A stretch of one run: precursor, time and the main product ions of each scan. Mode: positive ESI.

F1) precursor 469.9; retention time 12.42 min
113.1 : 32, 130.0 : 100, 159.0 : 41, 198.0 : 29, 199.0 : 24, 201.0 : 42, 204.9 : 26, 209.1 : 38, 232.9 : 36, 334.9 : 21, 348.9 : 20, 436.2 : 29, 445.0 : 19, 467.3 : 34

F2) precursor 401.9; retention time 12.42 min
130.0 : 100, 131.0 : 32, 159.0 : 27, 198.0 : 32, 207.1 : 26, 227.0 : 37, 246.9 : 23, 255.1 : 34, 261.2 : 30, 266.0 : 30, 270.1 : 32, 283.3 : 38, 311.3 : 40, 341.4 : 28

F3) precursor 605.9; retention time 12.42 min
130.0 : 28, 159.0 : 49, 163.1 : 24, 198.0 : 36, 199.0 : 22, 201.0 : 100, 227.0 : 65, 230.9 : 21, 266.0 : 68, 336.9 : 58, 338.9 : 25, 375.2 : 24, 407.0 : 22, 520.6 : 21

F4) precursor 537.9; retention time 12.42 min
91.0 : 21, 123.0 : 22, 130.0 : 76, 159.0 : 36, 198.0 : 26, 201.0 : 100, 227.0 : 37, 230.9 : 20, 237.1 : 21, 282.3 : 56, 302.2 : 22, 352.4 : 20, 366.9 : 21, 482.5 : 28

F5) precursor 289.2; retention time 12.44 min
115.1 : 100, 126.0 : 85, 141.9 : 74, 149.9 : 73, 163.0 : 84, 173.0 : 94, 188.9 : 56, 191.0 : 74, 195.0 : 60, 231.1 : 58, 275.0 : 89, 275.2 : 85, 276.2 : 63, 289.2 : 85

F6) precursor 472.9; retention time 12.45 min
130.0 : 47, 133.0 : 49, 135.0 : 100, 172.1 : 40, 201.0 : 45, 202.0 : 35, 242.1 : 32, 263.1 : 50, 270.0 : 45, 271.0 : 38, 398.9 : 52, 433.1 : 45, 470.3 : 33, 471.3 : 39

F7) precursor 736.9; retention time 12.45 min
159.0 : 47, 227.0 : 100, 266.0 : 22, 269.0 : 22, 301.1 : 22, 348.2 : 23, 362.9 : 40, 430.9 : 26, 498.9 : 27, 566.9 : 22, 599.2 : 22, 634.9 : 23, 670.6 : 33, 671.6 : 22

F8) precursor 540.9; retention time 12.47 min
130.0 : 19, 135.0 : 38, 159.0 : 28, 198.0 : 18, 201.0 : 100, 203.0 : 20, 227.0 : 21, 243.9 : 18, 265.9 : 19, 268.3 : 19, 282.3 : 33, 398.9 : 28, 471.3 : 18, 541.1 : 19

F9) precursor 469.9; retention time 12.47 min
130.0 : 87, 159.0 : 46, 198.0 : 27, 201.0 : 100, 227.0 : 29, 259.1 : 27, 262.1 : 26, 262.9 : 22, 266.0 : 22, 269.1 : 29, 343.1 : 30, 368.3 : 27, 390.2 : 22, 427.4 : 28

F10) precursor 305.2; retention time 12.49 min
91.1 : 66, 170.0 : 21, 172.2 : 24, 187.0 : 21, 212.2 : 27, 214.3 : 12, 257.1 : 29, 262.2 : 30, 284.0 : 21, 289.1 : 31, 303.2 : 20, 305.2 : 100

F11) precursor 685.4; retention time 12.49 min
150.1 : 17, 159.0 : 13, 217.0 : 16, 227.0 : 42, 228.0 : 14, 266.0 : 27, 294.9 : 13, 341.2 : 15, 342.9 : 17, 448.9 : 13, 536.3 : 16, 619.5 : 22, 620.5 : 14, 685.4 : 100

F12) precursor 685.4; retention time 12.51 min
159.0 : 30, 223.0 : 30, 227.0 : 99, 228.0 : 28, 271.0 : 29, 329.2 : 33, 366.9 : 28, 394.9 : 28, 420.9 : 34, 546.2 : 28, 567.0 : 32, 619.5 : 47, 620.5 : 32, 685.4 : 100

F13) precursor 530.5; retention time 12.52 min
135.0 : 43, 156.1 : 36, 159.0 : 71, 227.0 : 100, 240.0 : 31, 257.0 : 29, 329.2 : 31, 366.9 : 36, 475.2 : 40, 488.5 : 42, 497.3 : 45, 528.4 : 30, 530.4 : 50, 530.5 : 85

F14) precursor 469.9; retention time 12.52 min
111.1 : 20, 116.1 : 20, 130.0 : 100, 133.0 : 22, 159.0 : 35, 198.0 : 20, 201.0 : 51, 227.0 : 18, 233.1 : 21, 244.9 : 20, 266.0 : 15, 379.2 : 17, 397.3 : 16, 467.3 : 22

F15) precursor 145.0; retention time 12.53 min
91.0 : 14, 103.0 : 7, 104.0 : 52, 106.0 : 24, 111.1 : 6, 122.0 : 100, 122.4 : 6, 124.0 : 65, 131.1 : 19, 132.0 : 62, 132.1 : 17, 134.0 : 18, 135.1 : 15

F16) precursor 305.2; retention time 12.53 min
91.1 : 46, 92.1 : 43, 130.0 : 41, 212.2 : 59, 222.1 : 32, 234.2 : 13, 250.2 : 44, 290.2 : 29, 305.2 : 100

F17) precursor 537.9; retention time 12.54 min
130.0 : 76, 159.0 : 62, 198.0 : 33, 201.0 : 100, 227.0 : 51, 255.1 : 23, 266.0 : 49, 269.1 : 20, 389.3 : 18, 449.2 : 19, 469.5 : 25, 481.3 : 21, 535.3 : 17, 536.3 : 19

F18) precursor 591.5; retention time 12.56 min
134.0 : 18, 159.0 : 37, 205.0 : 18, 227.0 : 35, 227.1 : 20, 230.9 : 20, 320.2 : 20, 336.9 : 22, 385.2 : 19, 390.8 : 20, 506.8 : 20, 554.9 : 21, 557.5 : 18, 591.5 : 100

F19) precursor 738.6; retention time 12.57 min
108.0 : 9, 168.1 : 11, 227.0 : 36, 294.9 : 9, 362.9 : 32, 379.3 : 9, 401.9 : 23, 430.9 : 13, 465.2 : 16, 469.9 : 23, 530.6 : 12, 670.6 : 100, 671.6 : 40, 673.9 : 11

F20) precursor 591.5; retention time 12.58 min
159.0 : 24, 227.0 : 25, 230.9 : 24, 237.0 : 28, 256.3 : 25, 296.0 : 21, 304.1 : 26, 329.2 : 22, 347.2 : 22, 366.9 : 23, 474.9 : 28, 531.5 : 27, 588.6 : 34, 591.5 : 100

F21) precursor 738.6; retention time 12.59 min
159.0 : 14, 227.0 : 39, 266.0 : 31, 330.2 : 12, 362.9 : 11, 381.3 : 12, 430.9 : 29, 434.9 : 14, 498.9 : 13, 566.9 : 12, 670.6 : 100, 671.6 : 40, 672.6 : 27, 736.5 : 15

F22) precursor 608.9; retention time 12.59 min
130.0 : 12, 135.0 : 18, 201.0 : 100, 226.9 : 21, 266.0 : 32, 267.0 : 13, 268.9 : 13, 271.0 : 27, 336.9 : 15, 339.0 : 12, 362.9 : 14, 368.4 : 14, 466.9 : 13, 606.4 : 14

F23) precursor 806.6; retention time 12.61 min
159.0 : 28, 174.9 : 20, 227.0 : 100, 266.0 : 24, 306.0 : 20, 401.9 : 45, 469.9 : 19, 498.9 : 23, 530.9 : 22, 537.9 : 25, 600.9 : 21, 605.9 : 32, 670.6 : 67, 671.6 : 37

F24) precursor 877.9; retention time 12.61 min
159.0 : 23, 159.0 : 13, 227.0 : 100, 266.0 : 27, 336.9 : 19, 362.9 : 13, 401.9 : 22, 430.9 : 18, 469.9 : 19, 472.9 : 28, 498.9 : 14, 530.5 : 13, 540.9 : 31, 608.9 : 15

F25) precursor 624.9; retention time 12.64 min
107.0 : 20, 135.0 : 23, 159.0 : 71, 216.9 : 36, 227.0 : 100, 240.9 : 25, 266.0 : 26, 284.9 : 21, 366.4 : 23, 366.9 : 20, 430.9 : 21, 520.6 : 25, 554.9 : 27, 584.2 : 21

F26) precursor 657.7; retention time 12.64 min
148.1 : 5, 150.1 : 100, 151.1 : 16, 189.1 : 5, 227.0 : 19, 301.2 : 5, 337.9 : 6, 346.2 : 6, 397.2 : 5, 432.9 : 6, 472.9 : 6, 570.9 : 5, 591.5 : 7, 623.9 : 6

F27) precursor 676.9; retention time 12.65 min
122.1 : 23, 135.0 : 32, 159.0 : 40, 201.0 : 100, 227.0 : 69, 266.0 : 32, 270.0 : 24, 271.0 : 34, 336.9 : 62, 362.9 : 32, 402.9 : 19, 404.9 : 33, 420.9 : 17, 516.9 : 25

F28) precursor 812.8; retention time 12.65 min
150.1 : 100, 151.1 : 16, 201.0 : 20, 227.0 : 49, 266.0 : 16, 269.0 : 12, 295.0 : 12, 401.9 : 16, 403.1 : 11, 430.9 : 19, 540.9 : 11, 542.9 : 12, 744.9 : 11, 812.6 : 12

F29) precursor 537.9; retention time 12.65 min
130.0 : 47, 131.0 : 22, 135.0 : 33, 159.0 : 46, 201.0 : 100, 227.0 : 36, 266.0 : 34, 282.3 : 24, 295.0 : 27, 355.2 : 30, 446.3 : 25, 492.5 : 27, 503.8 : 26, 537.6 : 23

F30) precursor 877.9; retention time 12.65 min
150.1 : 18, 159.0 : 65, 217.1 : 18, 227.0 : 100, 266.0 : 25, 305.2 : 22, 336.9 : 35, 362.9 : 51, 401.9 : 22, 430.9 : 37, 470.8 : 18, 472.9 : 20, 537.9 : 34, 877.7 : 17

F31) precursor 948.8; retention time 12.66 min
227.0 : 70, 232.9 : 42, 294.9 : 62, 498.9 : 79, 537.9 : 58, 673.9 : 54, 676.9 : 54, 742.9 : 42, 809.5 : 42, 809.9 : 100, 812.9 : 44, 813.9 : 80, 814.9 : 60, 881.8 : 42

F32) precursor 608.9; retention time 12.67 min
130.0 : 16, 159.0 : 17, 159.0 : 16, 198.0 : 21, 201.0 : 100, 227.0 : 54, 228.0 : 21, 237.2 : 16, 266.0 : 38, 271.0 : 22, 336.9 : 27, 405.0 : 15, 520.4 : 14, 606.9 : 16

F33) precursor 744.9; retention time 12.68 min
159.0 : 73, 227.0 : 79, 266.0 : 42, 336.9 : 74, 401.9 : 77, 404.9 : 42, 430.9 : 42, 469.9 : 73, 472.9 : 100, 474.9 : 51, 498.9 : 47, 540.9 : 43, 541.9 : 48, 608.9 : 54

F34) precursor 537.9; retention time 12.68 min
130.0 : 69, 131.0 : 22, 159.0 : 93, 198.0 : 30, 201.0 : 100, 222.0 : 19, 227.0 : 60, 228.0 : 21, 265.1 : 20, 266.0 : 24, 317.0 : 20, 331.9 : 19, 488.8 : 21, 492.6 : 25

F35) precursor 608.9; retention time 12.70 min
201.0 : 80, 227.0 : 40, 228.0 : 26, 242.9 : 17, 266.0 : 55, 268.0 : 32, 271.0 : 24, 272.0 : 20, 333.2 : 16, 336.9 : 100, 362.9 : 20, 404.9 : 58, 425.0 : 18, 430.9 : 18

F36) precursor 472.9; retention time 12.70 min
130.0 : 35, 135.0 : 100, 141.0 : 37, 150.1 : 28, 159.0 : 42, 164.0 : 31, 201.0 : 48, 202.0 : 37, 226.9 : 57, 294.9 : 27, 459.2 : 37, 471.3 : 28, 471.3 : 37, 473.3 : 30

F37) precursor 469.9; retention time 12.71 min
116.1 : 22, 130.0 : 100, 133.0 : 26, 159.0 : 32, 198.0 : 21, 201.0 : 37, 235.1 : 16, 262.9 : 21, 266.0 : 52, 321.1 : 17, 347.2 : 24, 385.3 : 17, 427.3 : 26, 467.8 : 25

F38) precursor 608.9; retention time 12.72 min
95.1 : 12, 108.0 : 10, 130.0 : 15, 159.0 : 22, 198.0 : 21, 201.0 : 100, 227.0 : 34, 266.0 : 16, 271.0 : 35, 282.3 : 10, 294.9 : 10, 336.9 : 27, 537.3 : 10, 572.8 : 10

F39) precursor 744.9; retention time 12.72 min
201.0 : 39, 227.0 : 100, 235.1 : 29, 235.1 : 31, 266.0 : 79, 271.0 : 35, 336.9 : 71, 362.9 : 56, 404.9 : 50, 430.9 : 35, 472.9 : 84, 537.9 : 29, 540.9 : 32, 541.9 : 31

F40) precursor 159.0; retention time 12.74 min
117.1 : 28, 144.1 : 26, 145.1 : 100, 146.1 : 29, 159.1 : 29

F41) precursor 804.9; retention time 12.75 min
227.0 : 100, 243.9 : 41, 294.9 : 38, 296.9 : 40, 298.2 : 42, 362.9 : 47, 409.2 : 42, 430.9 : 47, 464.9 : 38, 533.3 : 42, 667.3 : 45, 670.6 : 58, 694.8 : 37, 702.9 : 60

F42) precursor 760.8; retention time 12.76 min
159.0 : 64, 184.1 : 28, 227.0 : 100, 227.0 : 35, 271.0 : 38, 276.9 : 26, 345.2 : 29, 352.9 : 41, 362.9 : 30, 422.9 : 34, 488.9 : 33, 502.9 : 28, 540.9 : 43, 647.6 : 30

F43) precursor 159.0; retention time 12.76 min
106.1 : 40, 117.1 : 32, 131.1 : 53, 134.1 : 34, 145.1 : 96, 146.1 : 100, 156.1 : 21

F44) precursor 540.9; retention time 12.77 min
130.0 : 35, 135.0 : 35, 159.0 : 26, 184.1 : 17, 201.0 : 100, 222.0 : 16, 227.0 : 16, 266.0 : 18, 270.1 : 16, 282.3 : 16, 315.0 : 16, 523.3 : 18, 540.6 : 29, 540.9 : 17

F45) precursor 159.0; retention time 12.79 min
92.4 : 10, 93.1 : 42, 104.0 : 46, 115.1 : 40, 118.1 : 27, 135.1 : 55, 135.1 : 33, 139.1 : 28, 142.1 : 38, 143.6 : 4, 144.1 : 48, 145.1 : 35, 146.1 : 100

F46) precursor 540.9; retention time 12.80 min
130.0 : 29, 135.0 : 34, 181.1 : 22, 198.0 : 40, 201.0 : 100, 203.0 : 22, 227.0 : 38, 271.0 : 31, 329.2 : 21, 336.9 : 25, 400.9 : 23, 411.3 : 21, 491.6 : 31, 540.9 : 23

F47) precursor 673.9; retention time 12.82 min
159.0 : 25, 201.0 : 87, 227.0 : 90, 266.0 : 100, 267.0 : 23, 268.9 : 33, 310.9 : 28, 336.9 : 89, 362.9 : 23, 363.3 : 22, 430.9 : 36, 510.8 : 25, 670.6 : 42, 671.6 : 40

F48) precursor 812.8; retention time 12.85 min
150.1 : 100, 151.1 : 36, 227.0 : 60, 271.0 : 17, 336.9 : 17, 401.9 : 13, 404.9 : 21, 430.9 : 16, 469.9 : 32, 472.9 : 16, 498.9 : 15, 540.9 : 22, 608.9 : 25, 680.9 : 14

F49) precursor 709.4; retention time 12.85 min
139.1 : 44, 149.0 : 40, 150.1 : 38, 201.0 : 74, 201.1 : 37, 227.0 : 100, 271.0 : 38, 349.2 : 38, 370.1 : 41, 439.2 : 52, 472.9 : 50, 563.3 : 38, 566.9 : 42, 645.6 : 60

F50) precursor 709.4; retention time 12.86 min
201.0 : 40, 227.0 : 91, 294.9 : 41, 352.9 : 35, 362.9 : 49, 372.9 : 36, 430.9 : 81, 438.2 : 39, 439.2 : 38, 446.9 : 35, 504.9 : 37, 644.6 : 100, 665.5 : 37, 709.4 : 86

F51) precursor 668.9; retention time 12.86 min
135.0 : 21, 136.1 : 21, 159.0 : 44, 227.0 : 74, 266.0 : 22, 281.1 : 25, 307.2 : 24, 362.9 : 100, 430.9 : 23, 431.9 : 23, 465.2 : 31, 498.9 : 22, 665.7 : 27, 668.6 : 25

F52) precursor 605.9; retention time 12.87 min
130.0 : 32, 159.0 : 31, 201.0 : 100, 227.0 : 49, 231.1 : 16, 266.0 : 66, 269.0 : 17, 269.1 : 15, 282.3 : 13, 301.2 : 13, 336.9 : 15, 366.9 : 15, 444.9 : 18, 603.4 : 21

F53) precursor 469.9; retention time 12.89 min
91.0 : 21, 130.0 : 100, 133.0 : 18, 148.0 : 21, 159.0 : 56, 160.0 : 23, 201.0 : 16, 217.1 : 21, 297.0 : 17, 311.1 : 16, 312.1 : 23, 320.2 : 18, 325.1 : 18, 331.2 : 17

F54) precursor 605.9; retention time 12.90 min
91.0 : 24, 130.0 : 33, 159.0 : 25, 198.0 : 20, 199.0 : 15, 201.0 : 100, 227.0 : 51, 242.3 : 15, 242.9 : 15, 266.0 : 53, 273.0 : 15, 336.9 : 46, 378.9 : 14, 379.1 : 14

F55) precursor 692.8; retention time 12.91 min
159.0 : 21, 198.0 : 21, 216.0 : 22, 216.9 : 71, 227.0 : 100, 244.9 : 18, 266.0 : 29, 294.9 : 18, 303.0 : 19, 311.9 : 21, 368.9 : 19, 425.1 : 19, 430.9 : 29, 433.9 : 22

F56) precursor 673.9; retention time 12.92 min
130.0 : 20, 159.0 : 55, 201.0 : 100, 202.0 : 22, 216.9 : 22, 227.0 : 98, 266.0 : 47, 331.0 : 21, 336.9 : 29, 337.9 : 24, 401.9 : 22, 670.7 : 21, 670.9 : 23, 671.6 : 40

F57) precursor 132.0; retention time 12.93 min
104.0 : 48, 118.1 : 100, 130.1 : 42

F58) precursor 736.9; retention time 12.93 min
159.0 : 37, 201.0 : 20, 227.0 : 100, 228.0 : 21, 295.0 : 20, 336.9 : 19, 396.9 : 21, 430.9 : 43, 465.2 : 26, 566.9 : 17, 702.9 : 17, 734.5 : 17, 736.5 : 38, 737.0 : 20

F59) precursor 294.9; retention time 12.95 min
91.0 : 100, 134.1 : 43, 152.1 : 26, 159.0 : 88, 161.0 : 38, 163.0 : 25, 189.1 : 54, 225.1 : 39, 253.1 : 38

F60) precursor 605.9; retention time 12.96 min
141.2 : 18, 147.0 : 23, 159.0 : 18, 162.9 : 20, 199.0 : 25, 201.0 : 95, 227.0 : 96, 230.9 : 21, 249.2 : 23, 266.0 : 100, 336.9 : 52, 366.9 : 20, 456.8 : 18, 537.4 : 18

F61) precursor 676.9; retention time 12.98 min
141.0 : 12, 159.0 : 21, 201.0 : 30, 227.0 : 100, 260.2 : 14, 266.0 : 20, 271.0 : 21, 336.9 : 48, 362.9 : 28, 401.9 : 17, 404.9 : 35, 430.9 : 32, 472.9 : 60, 474.9 : 16

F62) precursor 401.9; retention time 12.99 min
130.0 : 100, 135.1 : 22, 159.0 : 47, 201.4 : 5, 227.0 : 30, 235.1 : 38, 255.2 : 50, 266.4 : 18, 283.3 : 36, 284.3 : 34, 322.9 : 54, 340.4 : 35, 362.9 : 33, 399.2 : 28

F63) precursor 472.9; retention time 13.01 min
130.0 : 30, 135.0 : 100, 159.0 : 37, 201.0 : 61, 203.0 : 29, 227.0 : 40, 233.1 : 28, 266.0 : 32, 269.1 : 28, 271.0 : 59, 310.9 : 34, 343.1 : 28, 471.3 : 47, 473.3 : 31

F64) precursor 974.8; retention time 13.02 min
159.0 : 16, 179.1 : 17, 227.0 : 100, 362.9 : 66, 430.9 : 91, 498.9 : 51, 499.9 : 27, 537.9 : 18, 566.9 : 89, 586.8 : 17, 630.6 : 17, 634.9 : 60, 702.9 : 38, 770.9 : 24

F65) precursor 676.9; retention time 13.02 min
135.0 : 12, 159.0 : 27, 174.9 : 14, 201.0 : 100, 227.0 : 38, 228.0 : 15, 243.9 : 12, 266.0 : 16, 271.0 : 13, 294.9 : 18, 336.9 : 46, 366.9 : 12, 434.9 : 13, 575.8 : 12

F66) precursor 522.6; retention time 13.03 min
159.0 : 15, 162.9 : 14, 201.0 : 9, 227.0 : 13, 253.0 : 8, 288.9 : 8, 375.4 : 8, 385.0 : 7, 400.2 : 7, 452.8 : 7, 489.2 : 8, 520.8 : 7, 522.6 : 100, 522.8 : 8

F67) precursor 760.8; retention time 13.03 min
130.2 : 18, 159.0 : 25, 201.0 : 24, 216.9 : 39, 227.0 : 100, 230.9 : 16, 271.0 : 16, 336.9 : 25, 352.0 : 19, 352.9 : 54, 353.3 : 16, 353.9 : 16, 362.9 : 22, 420.9 : 43

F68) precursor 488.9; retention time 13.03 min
130.2 : 28, 135.0 : 24, 141.0 : 45, 159.0 : 100, 198.0 : 32, 209.1 : 27, 216.9 : 80, 222.9 : 32, 227.0 : 69, 230.9 : 35, 285.1 : 31, 299.9 : 24, 371.2 : 27, 401.2 : 27

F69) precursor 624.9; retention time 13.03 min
159.0 : 23, 163.1 : 25, 201.0 : 62, 216.9 : 76, 218.9 : 42, 227.0 : 100, 282.9 : 22, 283.0 : 44, 284.9 : 24, 298.9 : 27, 353.9 : 29, 366.9 : 23, 565.3 : 22, 624.6 : 27

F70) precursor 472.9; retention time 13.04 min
91.0 : 27, 107.0 : 30, 135.0 : 58, 144.9 : 34, 159.0 : 57, 162.9 : 26, 201.0 : 100, 226.6 : 31, 266.0 : 35, 274.2 : 35, 413.3 : 33, 471.3 : 51, 473.2 : 42, 473.3 : 31

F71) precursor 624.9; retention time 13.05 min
135.0 : 15, 159.0 : 47, 201.0 : 16, 209.0 : 19, 216.9 : 60, 218.9 : 30, 227.0 : 100, 243.9 : 15, 244.0 : 21, 253.1 : 16, 352.9 : 19, 560.6 : 21, 622.0 : 15, 623.0 : 17

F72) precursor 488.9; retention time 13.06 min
130.0 : 29, 141.0 : 30, 150.1 : 31, 159.0 : 81, 161.6 : 28, 162.9 : 29, 209.2 : 35, 216.9 : 100, 218.0 : 31, 218.9 : 33, 227.0 : 99, 240.9 : 38, 287.2 : 39, 486.4 : 32

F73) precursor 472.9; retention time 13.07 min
91.0 : 20, 108.0 : 25, 135.0 : 60, 159.0 : 68, 190.6 : 22, 201.0 : 100, 204.9 : 21, 227.0 : 34, 229.0 : 25, 243.9 : 22, 247.0 : 19, 376.9 : 20, 383.1 : 27, 439.3 : 19

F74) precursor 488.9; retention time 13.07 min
127.0 : 27, 138.1 : 26, 141.0 : 25, 150.1 : 28, 159.0 : 97, 201.0 : 36, 216.9 : 37, 218.9 : 37, 227.0 : 100, 240.9 : 67, 291.1 : 32, 315.0 : 33, 485.8 : 32, 487.4 : 50

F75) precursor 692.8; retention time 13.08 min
150.1 : 13, 159.0 : 61, 201.0 : 20, 216.9 : 47, 227.0 : 100, 271.0 : 13, 294.9 : 14, 352.9 : 29, 362.9 : 30, 381.3 : 15, 420.9 : 18, 430.9 : 19, 434.9 : 15, 586.9 : 14

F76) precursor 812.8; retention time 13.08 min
150.1 : 100, 151.1 : 28, 201.0 : 25, 227.0 : 83, 362.9 : 28, 401.9 : 29, 404.9 : 60, 430.9 : 40, 472.9 : 40, 542.9 : 26, 608.9 : 58, 610.9 : 26, 676.9 : 34, 812.5 : 35

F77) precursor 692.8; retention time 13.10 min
130.0 : 16, 159.0 : 27, 201.0 : 12, 216.9 : 32, 227.0 : 100, 299.0 : 9, 336.9 : 28, 352.9 : 17, 354.9 : 17, 362.9 : 23, 366.9 : 10, 396.9 : 9, 472.9 : 9, 570.9 : 10

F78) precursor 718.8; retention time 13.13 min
159.0 : 27, 174.9 : 19, 201.0 : 38, 227.0 : 100, 242.9 : 42, 310.9 : 39, 336.9 : 26, 362.9 : 44, 367.9 : 19, 378.9 : 30, 466.9 : 21, 486.9 : 19, 514.9 : 19, 515.9 : 19

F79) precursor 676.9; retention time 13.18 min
107.0 : 5, 159.0 : 19, 188.7 : 6, 201.0 : 100, 227.0 : 27, 268.9 : 18, 336.9 : 67, 378.9 : 9, 379.9 : 6, 404.9 : 10, 430.9 : 7, 446.9 : 6, 473.9 : 8, 498.9 : 5

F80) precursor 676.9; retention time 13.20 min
159.0 : 13, 201.0 : 100, 227.0 : 29, 268.9 : 18, 298.9 : 11, 310.9 : 7, 336.9 : 49, 404.9 : 17, 430.9 : 5, 446.9 : 7, 514.9 : 7, 536.8 : 5, 554.8 : 5, 630.7 : 7

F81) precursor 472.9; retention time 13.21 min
107.0 : 19, 116.1 : 13, 135.0 : 15, 159.0 : 51, 201.0 : 100, 201.0 : 14, 209.1 : 16, 227.0 : 39, 242.9 : 14, 262.9 : 13, 267.1 : 14, 280.9 : 15, 419.7 : 13, 446.8 : 13

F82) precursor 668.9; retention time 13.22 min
159.0 : 30, 216.9 : 18, 219.1 : 17, 227.0 : 100, 228.0 : 29, 242.9 : 19, 281.1 : 18, 294.9 : 18, 336.9 : 18, 350.9 : 22, 362.9 : 31, 398.9 : 36, 539.3 : 18, 566.9 : 28

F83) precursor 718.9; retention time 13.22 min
159.0 : 24, 201.0 : 29, 227.0 : 100, 228.0 : 28, 243.9 : 25, 262.9 : 20, 294.9 : 26, 310.9 : 35, 349.2 : 23, 359.2 : 20, 366.3 : 20, 376.9 : 35, 378.9 : 75, 416.8 : 39

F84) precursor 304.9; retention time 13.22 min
91.0 : 18, 91.1 : 5, 201.0 : 25, 212.2 : 52, 212.5 : 15, 216.0 : 13, 232.9 : 17, 238.9 : 12, 252.9 : 14, 257.1 : 2, 270.9 : 15, 305.2 : 100, 305.2 : 18

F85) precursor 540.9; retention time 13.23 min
133.0 : 9, 135.0 : 7, 140.9 : 7, 159.0 : 12, 194.9 : 7, 201.0 : 100, 220.9 : 7, 227.0 : 12, 294.3 : 7, 334.9 : 8, 360.9 : 7, 442.9 : 7, 507.3 : 8, 539.3 : 7

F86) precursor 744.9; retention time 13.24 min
159.0 : 37, 184.1 : 50, 201.0 : 54, 226.9 : 100, 336.9 : 85, 397.3 : 24, 402.9 : 31, 429.9 : 23, 432.9 : 26, 470.8 : 22, 483.3 : 25, 496.9 : 22, 549.8 : 23, 741.5 : 24

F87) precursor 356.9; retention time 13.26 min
140.9 : 23, 176.9 : 21, 178.9 : 39, 188.9 : 100, 214.9 : 33, 218.4 : 22, 220.9 : 33, 224.9 : 21, 224.9 : 28, 242.9 : 24, 261.9 : 22, 279.9 : 22, 319.4 : 21, 323.9 : 22

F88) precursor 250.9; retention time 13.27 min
116.9 : 25, 125.9 : 26, 140.9 : 38, 153.0 : 28, 156.9 : 22, 158.9 : 100, 159.9 : 24, 162.9 : 24, 176.9 : 26, 187.0 : 23, 191.9 : 22, 203.0 : 25, 206.9 : 22, 211.0 : 22

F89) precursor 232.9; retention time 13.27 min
96.9 : 18, 112.9 : 45, 120.9 : 18, 132.9 : 28, 140.9 : 45, 141.9 : 19, 144.0 : 17, 156.9 : 19, 158.9 : 100, 169.0 : 19, 176.9 : 33, 196.9 : 23, 209.4 : 22, 217.4 : 18

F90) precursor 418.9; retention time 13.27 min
188.9 : 65, 206.9 : 51, 214.9 : 100, 232.9 : 30, 237.1 : 33, 239.1 : 31, 250.9 : 47, 273.9 : 33, 275.8 : 30, 302.4 : 38, 329.9 : 43, 340.3 : 36, 346.1 : 32, 369.4 : 31

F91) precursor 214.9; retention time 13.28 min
112.9 : 62, 125.0 : 24, 127.0 : 27, 130.9 : 36, 138.9 : 23, 139.9 : 34, 140.9 : 39, 155.9 : 30, 158.9 : 100, 173.9 : 26, 196.9 : 26, 200.9 : 24, 212.9 : 25, 213.1 : 31

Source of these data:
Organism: Homo sapiens
Acquired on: maXis
Preparation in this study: Mucus samples analysed by UPLC-MS/MS on a maXis QTOF instrument.
This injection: material: lung mucus (sputum)
Data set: CF sinusitis samples
Repository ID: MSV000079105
